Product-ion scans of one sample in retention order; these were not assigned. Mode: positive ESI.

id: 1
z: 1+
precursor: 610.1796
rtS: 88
m/e       RA
===================
355.067   999
285.008   326
221.083   262
299.059   203
281.049   144
239.093   133
149.044   130
400.983   92
418.992   83
415.033   67
344.973   64
167.054   44
91.057    41
425.321   35
268.976   33
225.040   26
266.996   20
136.148   13
339.035   13
221.121   13
454.109   12
267.085   12
198.954   11
136.993   11
144.153   11
334.369   10
227.273   10
287.118   10

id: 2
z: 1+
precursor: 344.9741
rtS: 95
m/e       RA
===================
327.070   999
317.090   465
226.213   295
288.290   291
327.231   280
314.999   187
223.279   175
95.085    166
106.073   158
264.269   150
247.081   147
268.980   146
307.203   143
248.276   138
256.007   134
284.238   130
143.890   128
163.123   124

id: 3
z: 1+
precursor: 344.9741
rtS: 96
m/e       RA
===================
327.097   999
326.170   141
329.093   100
309.209   54
315.351   53
289.271   47
232.957   47
301.178   38
313.230   32
311.165   31
299.197   28
317.105   24
336.308   22
285.272   21
240.214   19
226.213   19
177.130   18
283.279   18
241.181   17
242.166   17
248.178   17
255.197   15
181.215   15
288.280   15
271.129   14
273.070   13
219.167   12
189.072   12
253.156   12
161.064   11
214.175   11
223.239   11
303.173   10

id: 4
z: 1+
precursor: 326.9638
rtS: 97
m/e       RA
===================
326.961   999
98.984    627
233.035   82
174.991   68
153.069   46
308.061   46
251.045   40
285.007   38
309.065   23
120.047   23
109.101   19
171.079   18
229.099   17
311.937   15
95.085    15
268.977   15
96.995    14
297.010   13
323.772   11
267.814   9
248.064   9
207.793   9
110.100   8
136.964   8
294.090   8
194.248   8

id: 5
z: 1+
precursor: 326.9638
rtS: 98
m/e       RA
===================
250.953   999
309.159   208
174.926   96
267.114   59
133.075   50
177.059   43
310.208   39
297.044   36
283.171   36
221.001   31
253.147   30
239.138   28
308.205   27
271.195   27
213.085   23
265.091   22
291.154   21
89.013    21
284.072   20
285.041   19
282.183   16
149.085   15
211.009   14
311.127   13
252.093   12
266.189   12
241.996   12
281.191   11
158.993   11

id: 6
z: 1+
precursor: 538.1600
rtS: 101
m/e       RA
===================
521.148   999
505.136   312
520.310   255
283.032   107
280.995   85
519.445   60
282.095   48
353.183   42
529.108   38
522.093   31
494.207   31
339.386   30
433.226   28
522.862   18
493.329   16
504.355   15
515.762   13
503.346   13
530.007   12
528.199   12
485.053   11
478.310   11
532.377   10

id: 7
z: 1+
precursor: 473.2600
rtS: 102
m/e       RA
===================
455.196   999
456.118   544
431.094   320
413.198   301
375.084   270
465.007   213
464.237   179
429.142   159
451.156   140
437.280   123
445.266   118
416.211   101
446.132   89
411.210   89
385.149   85
343.244   84
457.098   73
358.291   67
291.110   61
417.246   58
357.144   55
427.280   53
387.377   49
401.203   47
367.882   47
383.199   47
163.076   46
409.228   46
391.335   45
458.145   45
452.122   42
364.194   41
370.257   41
415.314   41
193.006   40
397.370   40

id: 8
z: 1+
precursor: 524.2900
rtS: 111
m/e       RA
===================
506.224   999
339.233   532
507.150   194
515.515   89
419.360   52
514.652   48
480.076   48
481.227   45
505.164   34
464.320   32
503.840   31
489.249   30
184.069   26
354.354   24
363.053   24
502.392   23
240.031   22
465.228   22
436.972   19
508.369   18
340.408   17
488.284   16
512.333   16
423.101   14
454.425   14
400.171   13
446.172   13
267.202   13
445.197   13
352.294   13
501.503   12
408.232   11
466.097   10
385.362   10
462.314   10

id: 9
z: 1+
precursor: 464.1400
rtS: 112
m/e       RA
===================
404.937   999
446.021   369
235.147   318
280.324   310
238.083   304
183.900   296
177.045   285

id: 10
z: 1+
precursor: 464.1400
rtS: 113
m/e       RA
===================
446.173   999
447.153   908
454.970   242
420.218   120
435.982   93
339.335   92
441.689   82
196.992   77
458.221   73
456.226   70
443.122   59
404.025   54
428.357   53
429.302   50
384.196   41
434.304   40
418.173   39
181.970   38
448.034   37
257.299   35
365.146   33
405.118   32
123.024   31
289.119   31
386.979   30
281.277   29
124.053   28
445.178   28
457.369   27
337.087   24
422.258   23
366.337   21
400.420   21
272.943   21
141.127   20
171.076   19

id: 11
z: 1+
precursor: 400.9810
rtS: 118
m/e       RA
===================
400.981   999
384.951   16
111.044   11
283.263   9
383.325   8
201.114   7
311.294   7
129.053   6
196.946   6
318.663   6
310.856   6
209.982   6
190.773   6
109.026   5
198.198   5

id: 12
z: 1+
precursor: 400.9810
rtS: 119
m/e       RA
===================
383.191   999
329.179   312
386.023   248
384.380   238
382.328   234
299.257   215
300.177   188
201.104   180
301.246   172
359.433   119
379.159   118
283.335   113
311.137   100
327.005   98
357.304   97
373.240   95
339.372   76
341.282   68
355.373   60
255.193   58
342.198   58
214.975   57
199.129   56
347.301   56
241.186   54
319.221   54
358.138   53
265.158   45
151.121   44
281.260   42
282.287   42
269.263   41
111.016   38
246.178   38
345.158   35
229.098   35

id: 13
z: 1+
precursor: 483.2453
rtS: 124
m/e       RA
===================
465.105   999
415.178   590
466.146   291
447.039   126
474.826   104
227.066   90
474.078   79
439.338   68
461.429   46
341.324   44
397.179   42
422.675   40
199.203   38
441.530   37
426.334   36
472.341   36
244.201   36
125.045   34
171.024   32
267.202   28
355.308   26
421.232   25
409.082   23
369.203   23
379.267   23
440.411   22
385.259   22
240.180   22
382.208   21
467.099   19
383.195   19
448.040   18
455.291   17
313.326   17
277.262   17
175.092   17

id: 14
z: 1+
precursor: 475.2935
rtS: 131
m/e       RA
===================
419.204   999
416.217   184
457.168   176
363.133   96
458.221   79
431.219   45
415.342   35
377.357   34
466.665   23
439.376   18
418.182   16
465.559   15
429.123   15
447.067   14
444.983   13
420.395   13
459.124   12
237.971   12
397.903   12
432.107   12
399.331   11
440.292   11
379.229   10

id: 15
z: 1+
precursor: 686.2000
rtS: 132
m/e       RA
===================
431.038   999
674.507   325
429.168   308
668.341   247
430.105   237
669.319   234
343.008   146
357.091   140
356.035   95
355.140   88
642.388   84
678.012   76
588.510   74
664.027   74
342.174   71
651.387   66
341.086   59
656.630   52
549.455   46
624.447   38
283.097   36
606.412   34
540.335   33
677.079   32
650.480   30
514.459   29
587.235   28
640.837   25
644.151   24
598.474   24
431.777   24
627.655   23
551.579   22
401.290   22
653.130   22
408.143   22

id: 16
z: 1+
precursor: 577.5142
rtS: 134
m/e       RA
===================
560.193   999
559.191   986
561.107   643
568.683   637
569.408   328
265.313   257
566.162   218
533.207   201
239.216   186
541.284   168
479.378   160
237.229   159
571.845   156
517.096   149
567.531   143
247.243   130
521.278   109
503.276   109
557.207   103
507.932   101
461.257   98
281.195   98
543.099   92
534.240   91
563.489   89
488.197   85
525.479   84
555.939   82
221.196   79
411.195   78
293.179   78
321.337   76
455.262   75
258.026   74
490.343   71
149.116   68

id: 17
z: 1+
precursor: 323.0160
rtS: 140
m/e       RA
===================
323.015   999
304.022   76
305.025   47
295.021   39
251.032   33
98.983    13
252.037   5

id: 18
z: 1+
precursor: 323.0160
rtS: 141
m/e       RA
===================
305.204   999
306.049   238
277.234   182
288.087   143
300.009   100
279.162   100
211.029   93
287.269   85
225.076   82
295.184   78
313.176   78
300.703   57
280.250   55
201.054   54
241.078   54
267.066   50
265.071   48
205.229   48
239.146   46
167.150   45
207.156   45
263.274   44
164.132   42
289.007   41
121.147   37
226.206   35
173.142   33
149.168   33
234.200   30
157.086   29
180.990   28
261.197   27
198.045   27
103.139   27
185.093   26
251.089   25

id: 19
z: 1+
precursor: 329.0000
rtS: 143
m/e       RA
===================
252.935   999
311.196   574
250.946   559
176.958   83
174.982   69
215.162   68
229.131   54
312.195   50
310.201   46
269.111   39
187.074   32
283.229   29
285.181   27
131.038   25
273.241   24
120.980   23
239.170   23
251.978   23
200.965   21
97.094    21
199.125   20
255.177   20
284.197   19
272.338   19
301.161   19
237.169   19
213.172   19
267.100   17
242.140   15
149.076   15
247.137   14
111.043   13
287.087   13
163.086   13
299.013   13
241.264   13

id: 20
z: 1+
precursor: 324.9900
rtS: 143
m/e       RA
===================
269.128   999
165.087   702
297.008   570
98.984    547
313.002   372
296.023   333

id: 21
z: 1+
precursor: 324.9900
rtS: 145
m/e       RA
===================
307.230   999
269.136   204
308.181   200
289.220   127
306.355   98
265.155   92
281.077   90
249.245   82
297.134   77
279.169   76
233.131   69
263.125   63
211.029   63
255.199   60
227.067   60
194.831   49
199.235   47
197.197   41
226.178   38
209.165   36
223.181   34
291.325   34
280.012   34
267.200   34
290.201   31
282.188   27
171.167   27
149.087   25
277.177   25
111.030   24
195.982   24
272.290   24
175.088   23
243.203   22
212.982   21
225.054   20

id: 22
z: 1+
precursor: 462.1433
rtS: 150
m/e       RA
===================
445.061   999
444.061   429
453.858   79
452.949   77
418.281   46
429.075   41
417.224   35
409.224   33
355.259   31
431.113   31
416.286   30
341.343   27
425.182   26
440.395   25
446.006   25
427.111   24
376.114   23
400.101   20
419.302   19
446.923   19
403.184   18
426.183   18
390.147   18
373.995   18
398.288   16
345.254   14
406.279   14
411.194   14
455.811   13
372.963   12
447.852   12
350.111   12
392.140   12
342.307   11
381.154   11
436.823   11

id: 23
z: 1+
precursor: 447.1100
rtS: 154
m/e       RA
===================
431.077   999
429.159   261
430.084   148
438.465   48
403.261   46
342.947   33
289.101   31
428.286   31
416.220   30
425.206   29
385.276   25
411.245   24
387.179   24
412.117   21
404.154   18
401.269   15
342.018   14
361.110   13
257.149   12
293.202   12
341.018   12
347.242   11
307.247   11
419.203   11
381.875   10

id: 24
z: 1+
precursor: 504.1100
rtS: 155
m/e       RA
===================
504.113   999
487.116   393
486.250   269
469.215   259
485.301   161
281.985   144
460.167   144
495.595   101
416.168   87
363.282   83
494.734   77
280.982   74
461.205   71
415.174   70
492.544   69
468.134   66
411.107   64
445.211   49
373.203   48
443.202   47
107.977   45
474.332   44
493.303   36
398.058   34
444.210   33
476.194   32
482.174   31
341.291   31
377.185   29
496.301   26
481.509   26
251.146   26
429.145   26
432.658   25
430.198   25
462.179   24

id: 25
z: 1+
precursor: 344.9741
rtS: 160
m/e       RA
===================
327.136   999
328.967   129
328.149   89
326.098   58
309.245   49
301.021   41
313.238   29
315.028   28
289.181   27
263.156   23
233.100   22
335.299   20
252.980   20
308.150   18
288.222   18
303.093   16
274.182   15
287.307   15
283.178   15
225.162   15
284.945   14
149.072   13
245.158   13
226.257   12
317.302   12
243.139   11
213.177   11
271.119   10

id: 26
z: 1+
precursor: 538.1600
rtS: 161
m/e       RA
===================
521.116   999
520.154   417
505.057   359
283.012   97
281.006   69
519.194   54
282.034   31
528.721   25
522.001   23
502.108   22
353.293   22
529.650   21
493.425   20
433.332   19
339.262   19
494.150   17
515.616   13
523.011   12
503.162   11
510.101   10

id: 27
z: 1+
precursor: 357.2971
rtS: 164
m/e       RA
===================
340.011   999
339.159   821
269.065   270
245.207   203
313.151   168
341.021   106
267.042   91
132.995   86
348.733   81
300.119   67
327.020   65
348.082   56
342.279   56
297.137   53
283.212   53
316.088   48
334.785   48
265.265   47
115.050   46
298.189   45
315.199   42
163.019   41
285.170   40
329.132   38
314.246   37
269.914   37
258.831   30
185.164   30
312.111   29
321.281   29
295.174   28
268.019   27
254.203   27
239.050   27
287.954   25
311.250   25

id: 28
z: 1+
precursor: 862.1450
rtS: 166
m/e       RA
===================
844.424   999
845.193   979
827.033   888
853.748   248
677.533   189
820.223   159
618.987   151
818.244   139
676.593   134
792.292   125
774.604   122
810.214   118
283.898   110
845.794   101
801.685   88
830.211   84
540.321   83
663.634   80
800.566   77
809.271   76
659.430   75
775.564   74
825.622   72
627.522   69
388.167   67
695.620   64
433.216   62
835.196   62
273.298   61
352.288   60
505.595   58
259.935   58
419.357   57
802.429   55
341.301   55
706.188   51

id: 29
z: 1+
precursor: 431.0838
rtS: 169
m/e       RA
===================
413.095   999
320.904   392
318.892   207
342.977   109
414.089   51
208.914   38
311.306   28
412.423   24
421.820   19
341.082   15
341.958   15
321.943   15
210.970   13
320.230   11
387.058   11

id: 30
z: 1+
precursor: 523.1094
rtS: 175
m/e       RA
===================
505.129   999
504.422   279
506.065   189
183.961   86
479.048   60
488.206   45
514.454   44
510.148   37
500.791   32
463.114   30
495.268   29
487.364   29
461.207   28
511.710   26
477.388   24
515.225   23
460.438   21
335.329   19
465.341   18
184.932   18
339.249   16
338.171   16
507.012   15
227.114   13
486.062   13
436.115   12
211.228   12
341.152   12
391.170   12
239.167   12
352.300   12
435.319   11
467.233   11
466.365   11
369.241   11
425.186   11

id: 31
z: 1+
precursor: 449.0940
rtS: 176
m/e       RA
===================
432.052   999
431.144   963
433.051   910
430.336   278
405.174   200
440.457   192
393.151   173
439.391   132
403.392   125
375.279   112
413.406   110
421.328   104
414.327   93
389.237   90
407.197   90
351.330   85
294.298   80
420.413   78
427.812   70
411.884   64
395.298   59
425.272   52
316.247   50
359.103   48
426.800   48
313.209   47
319.198   47
378.999   46
369.299   46
367.421   46
436.316   45
345.048   42
342.133   41
337.136   40
385.161   39
211.089   38

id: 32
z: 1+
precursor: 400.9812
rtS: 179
m/e       RA
===================
383.194   999
386.013   424
300.189   309
384.174   309
201.103   293
329.161   241
301.122   173
357.139   170
327.068   164
382.248   157
365.122   151
299.236   141
283.252   117
341.203   107
199.012   77
311.262   72
281.329   65
355.297   62
359.108   58
200.056   57
286.881   52
289.104   51
372.192   42
319.309   41
343.108   40
323.328   40
331.856   39
229.128   37
379.211   37
256.233   36
227.140   36
298.125   36
339.293   33
203.152   33
219.116   32
221.180   32

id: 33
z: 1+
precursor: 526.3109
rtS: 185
m/e       RA
===================
508.256   999
509.239   246
341.232   226
517.799   104
385.285   93
517.086   78
421.288   62
482.207   33
510.155   31
487.473   27
497.529   26
518.418   22
495.705   22
491.312   20
342.208   20
379.306   18
483.193   18
467.031   16
270.257   16
466.110   15
490.393   13
513.033   12
327.251   10
464.260   10
506.508   10

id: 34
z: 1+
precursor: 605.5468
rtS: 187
m/e       RA
===================
588.373   999
587.418   849
265.284   704
596.605   346
247.269   270
507.411   256
544.994   251
267.295   250
561.278   219
531.571   218
570.464   198
559.417   174
575.725   164
578.524   156
341.367   138
589.105   133
321.265   131
577.052   125
508.379   104
530.792   103
590.373   99
475.217   96
163.156   91
514.002   91
560.142   90
323.204   88
572.882   82
546.381   82
149.107   80
387.263   77
517.024   77
400.316   76
468.659   75
361.062   75
565.218   75
593.495   71

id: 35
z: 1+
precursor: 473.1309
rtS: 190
m/e       RA
===================
431.071   999
413.059   799
455.208   158
456.150   62
463.685   35
432.151   27
437.189   23
417.292   23
451.450   19
445.691   18
429.184   17
443.441   16
414.247   16
464.381   15
424.898   11
459.167   11
403.662   11
399.227   10

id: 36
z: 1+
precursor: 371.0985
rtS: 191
m/e       RA
===================
355.023   999
259.080   157
353.133   130
354.219   54
146.973   51
268.245   46
241.155   45
129.037   43
327.231   22
361.862   21
355.978   15
343.040   11
362.842   11
177.072   11
352.415   10
133.045   10
283.051   10
329.010   10

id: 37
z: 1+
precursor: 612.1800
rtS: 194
m/e       RA
===================
357.041   999
355.050   477
356.039   378
595.239   146
579.106   115
594.336   112
373.156   91
281.043   54
603.053   48
600.663   43
371.087   40
601.266   36
283.078   34
568.266   32
282.021   30
268.824   24
590.318   22
593.312   21
514.373   20
372.116   20
427.461   20
416.969   19
469.793   18
576.529   18
221.122   17
525.337   16
491.133   16
532.103   16
564.232   15
596.067   15
592.431   14
358.108   14
550.295   14
577.302   13
585.766   12
383.256   11

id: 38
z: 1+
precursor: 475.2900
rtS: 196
m/e       RA
===================
419.226   999
457.209   121
363.165   105
416.278   71
458.203   56
415.134   29
459.028   24
445.352   19
377.288   19
433.153   18
431.247   16
418.407   15
464.228   13
451.890   11
237.998   10
448.071   10

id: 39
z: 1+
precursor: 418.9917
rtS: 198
m/e       RA
===================
401.114   999
363.129   958
275.165   339
402.359   328
400.318   226
403.148   179
409.924   166
293.220   157
127.133   151
265.309   129
383.160   79
375.238   75
410.727   55
329.234   52
361.945   45
396.806   43
149.000   40
167.125   38
384.826   38
377.209   34
331.180   33
155.102   33
307.108   33
374.148   32
303.066   30
345.170   28
409.185   27
376.379   27
391.262   25
356.165   24
283.075   24
195.152   24
341.349   22
321.198   21
357.320   20
346.180   20

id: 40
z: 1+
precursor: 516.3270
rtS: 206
m/e       RA
===================
499.212   999
498.210   828
507.376   550
379.944   490
481.205   317
508.294   253
472.309   218
431.063   140
474.151   118
463.162   112
486.267   91
380.918   87
503.046   79
459.212   79
456.714   77
501.471   76
385.191   75
402.060   71
375.355   71
460.228   69
511.012   68
480.320   67
454.127   65
363.343   61
442.915   59
355.343   59
444.073   57
489.317   54
373.368   54
401.162   53
500.336   51
453.034   50
447.336   48
475.470   45
198.016   45
331.182   44

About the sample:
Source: Homo sapiens
Acquired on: LTQ Orbitrap Velos
Preparation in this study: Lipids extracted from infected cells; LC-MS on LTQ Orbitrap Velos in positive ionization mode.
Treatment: mock infection
Strain: 2B4
Time: 36 h post-infection
Material: cells
Method: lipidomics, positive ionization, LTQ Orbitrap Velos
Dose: MOI 5
Data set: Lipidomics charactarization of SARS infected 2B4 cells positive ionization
